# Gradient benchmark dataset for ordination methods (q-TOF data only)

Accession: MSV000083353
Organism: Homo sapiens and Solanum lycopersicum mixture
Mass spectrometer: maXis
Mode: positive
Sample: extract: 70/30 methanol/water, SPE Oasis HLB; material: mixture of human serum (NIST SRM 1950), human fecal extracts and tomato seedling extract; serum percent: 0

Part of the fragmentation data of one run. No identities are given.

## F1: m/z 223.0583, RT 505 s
210.021 177
209.015 999
207.031 633
192.009 226
191.000 491
133.960 166
119.957 183
107.045 215
101.947 194
85.946 177

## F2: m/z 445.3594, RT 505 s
217.121 23
204.110 27
203.106 180
191.106 30
189.091 40
177.091 62
166.094 118
165.090 999
149.095 31
137.095 68

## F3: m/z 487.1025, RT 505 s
487.107 96
485.360 999
485.112 308
484.353 37
322.278 18
321.269 21
203.107 28
189.168 20
147.116 21
145.097 21

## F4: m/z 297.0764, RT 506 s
284.030 129
283.030 268
281.045 109
267.990 131
267.002 256
203.107 999
165.088 348
164.084 119
148.960 138
136.087 112

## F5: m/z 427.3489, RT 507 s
231.137 140
217.122 119
205.121 126
204.110 171
203.107 999
191.105 127
189.090 352
177.091 126
165.090 962
149.095 108

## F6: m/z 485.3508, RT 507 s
483.348 378
464.344 316
322.284 313
321.277 999
251.166 295
225.040 287
223.096 321
187.072 380
166.094 479
165.086 445

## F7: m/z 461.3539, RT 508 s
299.063 124
229.119 150
225.041 88
203.107 719
191.106 90
179.070 90
166.092 111
165.090 999
164.080 90
149.096 109

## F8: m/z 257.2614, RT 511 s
246.904 425
230.890 345
144.137 376
135.118 372
130.124 381
111.121 488
102.092 860
100.076 999
88.071 896

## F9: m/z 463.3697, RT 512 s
225.042 64
206.125 136
205.122 793
203.107 199
178.096 107
177.090 55
166.097 232
165.090 999
164.084 53
149.095 274

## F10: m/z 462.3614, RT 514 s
445.364 43
444.363 60
426.348 40
206.123 119
205.122 999
203.107 148
178.096 124
166.098 121
165.090 433
149.095 86

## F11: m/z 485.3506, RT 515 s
483.357 312
482.379 182
361.137 124
322.277 403
321.274 999
319.244 124
227.105 194
193.997 118
133.097 188
93.058 125

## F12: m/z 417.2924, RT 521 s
399.293 42
205.122 124
203.106 61
191.105 84
177.089 114
166.094 90
165.090 999
164.082 88
149.095 74
137.096 58

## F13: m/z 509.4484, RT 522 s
256.264 240
237.221 818
219.212 999
163.149 221
149.132 464
135.115 453
121.100 364
109.101 261
107.083 229
97.099 220

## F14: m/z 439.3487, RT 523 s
205.194 141
203.178 999
201.163 154
191.179 453
189.163 539
175.148 147
149.132 149
147.117 123
135.115 140
133.100 133

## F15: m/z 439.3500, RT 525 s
205.194 183
203.179 999
201.162 235
191.179 494
189.163 592
149.131 186
147.117 186
133.100 194
121.100 205
119.084 170

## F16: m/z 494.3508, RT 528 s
476.345 57
420.314 67
341.361 48
340.358 219
323.351 140
322.346 999
193.082 52
155.012 49
109.100 48
98.972 39

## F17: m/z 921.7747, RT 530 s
444.392 135
443.389 430
426.382 262
425.377 999
407.366 270
271.242 114
217.195 392
207.173 346
203.180 265
147.115 167

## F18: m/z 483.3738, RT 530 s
483.378 999
481.367 567
480.406 147
245.227 86
207.173 116
203.181 76
189.162 137
135.112 93
133.101 98
109.099 83

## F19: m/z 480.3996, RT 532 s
480.405 999
478.307 229
190.169 171
179.065 194
175.089 157
165.092 333
144.102 164
135.116 192
95.084 249
85.029 328

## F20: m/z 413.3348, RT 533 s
413.340 140
311.185 83
219.134 106
205.122 324
191.107 397
189.095 99
177.092 159
165.089 325
152.078 106
151.074 999

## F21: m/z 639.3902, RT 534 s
622.416 370
621.390 972
565.329 424
548.339 480
547.339 999
311.154 453
273.142 361
177.087 408
135.118 400
123.119 596

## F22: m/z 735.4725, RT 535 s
733.487 254
732.473 196
677.486 416
612.386 184
355.267 199
331.220 211
291.174 167
185.077 211
184.072 999
161.132 234

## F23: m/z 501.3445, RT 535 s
499.382 999
498.364 357
239.086 387
219.052 329
207.213 246
199.030 257
195.097 304
121.101 271
107.086 252
93.071 321

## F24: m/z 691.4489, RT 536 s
689.518 227
689.423 120
633.456 307
540.021 128
450.318 111
367.195 111
329.198 117
184.073 999
174.993 109
115.054 116

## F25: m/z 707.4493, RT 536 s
597.483 54
584.380 119
583.384 461
582.378 999
582.289 32
581.364 56
508.342 50
365.267 49
349.271 31
184.071 78

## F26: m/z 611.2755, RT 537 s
595.290 242
594.283 456
593.278 999
562.255 426
561.243 468
552.273 683
551.255 328
534.263 348
533.251 395
517.258 275

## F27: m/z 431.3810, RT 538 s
203.143 54
190.132 65
189.126 349
176.113 20
175.110 78
174.102 21
163.111 14
150.098 106
149.095 999
121.099 24

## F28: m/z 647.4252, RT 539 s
647.434 999
645.401 22
590.427 17
589.427 58
325.139 18
261.128 23
239.122 24
235.130 16
216.995 18
165.092 21

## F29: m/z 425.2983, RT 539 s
425.305 999
267.176 217
189.161 254
173.130 163
165.090 167
161.130 240
149.133 172
147.116 238
121.099 245
109.100 369

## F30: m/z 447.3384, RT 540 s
279.161 167
251.127 327
237.113 409
223.095 402
209.078 317
195.066 503
177.091 401
166.095 231
165.090 999
149.097 209

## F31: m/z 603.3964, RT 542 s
545.403 729
211.141 391
203.133 484
197.132 406
187.152 363
171.114 690
165.093 999
157.102 708
147.080 509
105.067 400

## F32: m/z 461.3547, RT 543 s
444.365 86
205.123 236
191.108 65
179.105 62
176.114 60
166.094 132
165.091 999
164.083 122
137.090 70
109.101 71

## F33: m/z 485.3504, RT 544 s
483.373 999
483.343 922
482.328 256
322.277 269
321.276 910
210.913 239
173.019 250
165.087 250
105.071 235
95.080 333

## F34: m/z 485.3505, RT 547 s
483.372 132
483.343 162
482.381 29
482.308 23
323.286 27
322.281 217
321.276 999
223.113 17
187.073 21
186.072 22

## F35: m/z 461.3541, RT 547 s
444.359 120
205.122 163
191.106 96
177.090 100
166.093 122
165.090 999
164.081 109
163.108 49
149.095 77
137.093 46

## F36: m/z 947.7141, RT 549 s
501.360 27
499.346 35
487.366 82
486.365 358
485.359 999
484.352 461
484.254 31
483.347 169
471.336 29
321.278 36

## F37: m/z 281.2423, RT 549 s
147.116 549
133.101 671
123.116 368
119.084 524
109.100 999
107.083 516
105.068 497
97.099 342
95.084 604
93.069 330

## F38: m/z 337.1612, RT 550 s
189.006 999
185.010 484
176.985 224
174.989 694
170.998 241
169.016 358
166.999 220
153.021 226
142.998 283
130.997 245

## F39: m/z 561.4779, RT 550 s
559.399 436
263.240 783
245.226 999
189.163 595
161.132 640
149.131 555
147.118 457
133.101 596
109.099 547
95.084 569

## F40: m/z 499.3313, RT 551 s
497.351 999
483.337 526
481.329 863
337.202 302
237.111 302
231.208 451
181.085 638
175.150 403
143.085 419
135.077 318

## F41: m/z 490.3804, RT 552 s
429.354 205
428.351 451
400.359 307
224.089 499
207.089 200
206.081 999
178.088 407
146.058 226
136.074 296
134.060 272

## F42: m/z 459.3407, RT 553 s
337.203 168
319.192 139
205.122 123
203.102 225
191.106 279
166.092 121
165.090 999
162.023 126
149.096 200
109.098 125

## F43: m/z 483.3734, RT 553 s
483.379 999
481.364 386
465.346 47
463.353 36
335.255 42
322.278 31
321.272 200
238.013 33
174.986 31
107.086 50

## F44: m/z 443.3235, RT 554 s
339.219 38
189.075 25
188.070 209
165.090 82
159.090 49
150.099 158
149.095 999
146.059 66
135.114 34
121.098 50

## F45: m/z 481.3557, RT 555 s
465.331 381
452.350 351
451.355 390
399.316 294
277.138 248
225.047 217
176.120 346
175.114 320
150.099 683
149.095 999

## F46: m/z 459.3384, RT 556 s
457.350 272
205.119 205
191.107 199
187.147 120
177.089 134
166.095 229
165.090 999
149.095 712
121.099 115
109.097 153

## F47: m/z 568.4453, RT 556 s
568.444 81
394.364 80
369.358 297
368.353 999
312.299 89
311.294 371
173.119 70
123.114 214
104.107 59
102.089 102

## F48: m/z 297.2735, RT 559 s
265.251 231
149.132 400
135.115 881
121.100 556
109.101 275
107.085 999
97.100 312
97.063 336
95.085 411
93.068 470

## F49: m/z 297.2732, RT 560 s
149.132 494
135.115 824
121.100 817
111.079 338
109.099 413
107.084 999
97.100 333
97.063 433
95.083 615
93.069 814

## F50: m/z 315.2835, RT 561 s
247.240 408
191.179 370
149.131 607
135.116 999
121.100 737
109.101 648
107.085 719
97.064 360
95.084 485
93.068 353

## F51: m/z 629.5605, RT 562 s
298.281 195
297.278 999
266.255 171
265.252 886
248.245 141
247.241 844
177.163 105
163.148 104
149.131 172
135.116 189

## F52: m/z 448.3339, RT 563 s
182.081 421
167.071 56
166.055 58
165.054 615
151.079 79
147.045 115
137.077 95
136.075 999
123.044 124
119.047 122

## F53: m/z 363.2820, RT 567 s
337.201 76
331.265 62
193.154 102
190.028 59
189.004 83
180.143 151
179.142 999
174.988 110
130.998 61
123.079 138

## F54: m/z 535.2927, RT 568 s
533.379 392
361.155 207
323.152 246
311.220 999
299.305 204
247.181 239
247.160 217
110.062 217
109.099 281
93.067 345

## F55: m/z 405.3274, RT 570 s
403.291 50
319.195 65
205.121 86
199.020 45
184.952 45
166.093 209
165.090 999
137.095 112
109.089 48
95.087 54

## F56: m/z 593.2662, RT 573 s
591.421 457
534.274 999
533.254 532
488.249 360
334.234 321
277.227 400
147.117 407
137.129 389
126.093 300

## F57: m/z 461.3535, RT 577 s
427.356 141
231.138 115
219.138 82
205.123 312
203.108 103
191.107 196
177.089 120
165.090 999
163.113 91
149.095 777

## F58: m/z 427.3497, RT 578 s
219.136 74
205.122 204
203.106 114
191.106 154
177.090 177
166.093 127
165.090 999
163.111 83
149.095 155
137.094 85

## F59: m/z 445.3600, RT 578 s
231.137 94
219.138 75
205.122 308
203.105 164
191.107 206
177.091 187
166.093 115
165.090 999
163.112 86
149.096 365

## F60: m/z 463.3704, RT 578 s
427.357 147
219.137 84
205.122 238
203.106 128
191.106 183
177.090 160
166.094 106
165.090 999
163.111 83
149.095 127

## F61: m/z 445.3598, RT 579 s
231.137 65
205.122 268
203.106 141
191.106 175
177.090 192
175.111 73
166.094 129
165.090 999
163.110 90
149.094 172

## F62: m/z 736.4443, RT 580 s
428.366 50
310.090 58
309.092 94
308.091 999
233.059 292
180.051 43
179.047 681
166.095 73
165.090 598
162.020 293

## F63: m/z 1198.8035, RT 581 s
737.468 35
736.456 58
310.090 42
309.092 73
308.091 999
233.063 50
179.048 121
166.092 32
165.090 140
162.021 38

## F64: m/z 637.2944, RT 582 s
582.245 312
581.244 999
526.186 94
525.179 377
469.115 98
394.088 84
393.086 396
338.030 94
337.023 411
147.116 141

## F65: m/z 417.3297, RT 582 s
274.223 155
273.223 999
256.212 192
255.210 907
171.117 146
162.134 139
161.131 840
159.120 196
147.115 270
145.099 167

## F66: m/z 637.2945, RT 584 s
637.303 193
582.247 341
581.242 999
526.184 154
525.180 465
469.116 115
393.086 499
337.024 469
239.045 91
147.116 125

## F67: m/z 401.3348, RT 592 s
191.106 148
178.094 31
177.090 366
163.076 134
151.077 31
138.063 128
137.058 999
133.974 46
115.961 39
109.064 57

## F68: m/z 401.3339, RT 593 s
191.107 138
178.092 38
177.090 318
163.074 116
151.072 34
149.095 37
138.062 83
137.059 999
121.065 21
109.063 55

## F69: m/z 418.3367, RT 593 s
401.342 235
400.333 628
191.103 163
178.093 124
177.090 999
175.075 100
150.066 164
138.064 324
137.059 707
136.050 166

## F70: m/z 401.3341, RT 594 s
191.106 116
178.093 36
177.090 306
163.074 116
151.074 37
149.096 25
138.062 87
137.059 999
121.063 24
109.063 45

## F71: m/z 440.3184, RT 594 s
440.325 999
425.313 6
306.284 31
305.281 116
199.071 19
176.046 9
160.050 15
159.035 15
158.033 193
137.057 7

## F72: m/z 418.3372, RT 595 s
401.337 215
400.332 916
191.106 85
178.094 137
177.090 999
163.074 89
150.066 140
138.066 371
137.059 795
136.051 298

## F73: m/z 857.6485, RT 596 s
599.427 10
598.425 34
443.342 13
442.335 176
441.332 999
440.325 780
305.280 14

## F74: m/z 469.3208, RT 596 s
469.325 124
213.087 15
205.048 20
188.040 109
187.036 999

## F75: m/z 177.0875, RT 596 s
177.088 170
162.066 381
161.062 187
149.097 168
147.042 564
133.064 186
121.063 999
116.062 176
115.055 149
91.056 251

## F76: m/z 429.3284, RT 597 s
205.124 155
203.106 153
191.103 141
189.088 134
177.092 170
167.069 418
166.095 157
165.091 999
151.075 337
107.084 117

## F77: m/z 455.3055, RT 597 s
455.312 132
438.308 45
437.290 40
177.085 30
175.147 33
174.022 116
173.020 999
165.089 167
144.099 36
85.026 35

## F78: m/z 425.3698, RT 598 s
331.216 295
201.163 182
187.149 160
175.149 161
165.090 999
163.147 199
161.131 187
133.100 199
119.083 166
107.084 172

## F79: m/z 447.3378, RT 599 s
400.335 74
206.126 85
205.121 214
192.109 62
191.106 418
177.090 161
165.090 409
152.078 109
151.074 999
149.095 65

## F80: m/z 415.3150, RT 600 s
272.205 148
271.205 748
254.195 140
253.194 999
211.151 110
175.111 160
159.115 294
157.102 287
147.116 205
133.102 147

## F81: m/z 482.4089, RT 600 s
479.348 210
317.245 267
297.202 263
255.231 185
237.112 382
223.095 228
187.037 999
163.071 234
144.099 352
85.021 181

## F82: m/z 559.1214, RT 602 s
559.129 999
557.419 57
557.387 55
375.082 39
355.070 44
301.061 53
300.074 65
287.008 55
286.010 46
225.038 58

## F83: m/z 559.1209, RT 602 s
358.067 365
357.069 935
301.029 371
299.063 457
287.010 637
286.002 448
227.041 369
225.064 452
225.042 450
223.061 999

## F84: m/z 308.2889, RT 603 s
308.293 999
252.230 228
236.881 52
184.203 85
182.154 58
168.135 52
137.090 44
109.100 61
96.083 50
95.083 59

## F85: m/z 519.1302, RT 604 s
344.972 254
326.971 105
301.058 121
300.065 339
299.060 999
281.052 203
225.042 222
167.057 482
151.073 123
149.042 140

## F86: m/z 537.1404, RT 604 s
535.271 850
357.067 174
356.067 255
355.071 999
300.061 176
299.061 776
286.008 247
285.008 827
225.042 775
223.064 621

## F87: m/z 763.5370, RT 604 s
391.284 90
374.277 80
373.274 466
356.265 239
355.262 875
337.251 165
310.261 88
309.256 454
185.075 178
184.072 999

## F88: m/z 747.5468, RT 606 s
373.273 582
357.278 999
355.260 836
355.221 111
337.253 243
310.259 144
309.255 588
184.073 208
147.117 110
121.102 106

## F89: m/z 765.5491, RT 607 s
391.284 234
374.275 154
373.272 635
358.281 182
357.279 999
356.267 168
355.263 909
337.253 287
309.257 608
184.072 206

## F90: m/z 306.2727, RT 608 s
278.280 511
238.251 391
235.199 314
138.087 331
124.075 999
110.097 575
109.102 334
109.063 327
98.060 648
79.052 307

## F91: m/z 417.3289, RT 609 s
274.221 195
273.220 999
255.211 786
191.103 158
177.092 530
173.129 131
161.131 792
159.117 155
147.115 128
137.059 389

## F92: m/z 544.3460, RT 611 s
542.395 191
541.372 105
468.354 264
467.349 999
311.291 67
209.079 68
161.129 60
161.077 73
160.074 252
121.101 75

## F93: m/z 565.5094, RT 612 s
266.255 213
265.251 999
248.245 159
247.242 680
163.147 253
149.132 281
139.110 200
135.116 331
121.101 234
109.099 154

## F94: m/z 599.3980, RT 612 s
357.233 29
339.223 60
197.134 32
157.104 29
156.109 119
155.107 999
147.078 57
113.095 638
97.061 98
95.086 33

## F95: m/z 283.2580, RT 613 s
149.132 714
135.115 999
121.099 676
111.079 407
109.101 335
107.084 948
97.099 325
97.066 591
95.084 689
93.068 554

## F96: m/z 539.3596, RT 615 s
537.407 49
537.285 106
536.272 71
399.181 35
397.265 33
396.258 246
395.255 999
311.294 35
282.281 24
256.263 75

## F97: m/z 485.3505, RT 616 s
483.346 999
482.366 525
339.225 265
319.254 246
223.089 119
209.079 223
203.066 249
201.012 124
196.035 118
187.150 154

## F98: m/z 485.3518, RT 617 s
483.344 999
483.260 58
482.372 333
283.265 70
265.177 72
228.234 74
209.080 84
203.069 125
187.072 63
169.084 50

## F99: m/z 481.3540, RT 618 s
479.349 999
479.289 473
317.239 513
294.132 495
224.911 427
209.879 477
179.039 508
165.085 603
161.016 455
119.084 486

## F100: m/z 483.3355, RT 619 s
481.364 999
480.338 63
467.302 47
338.980 50
269.140 43
228.232 59
163.077 55
161.094 48
161.011 69
85.026 73
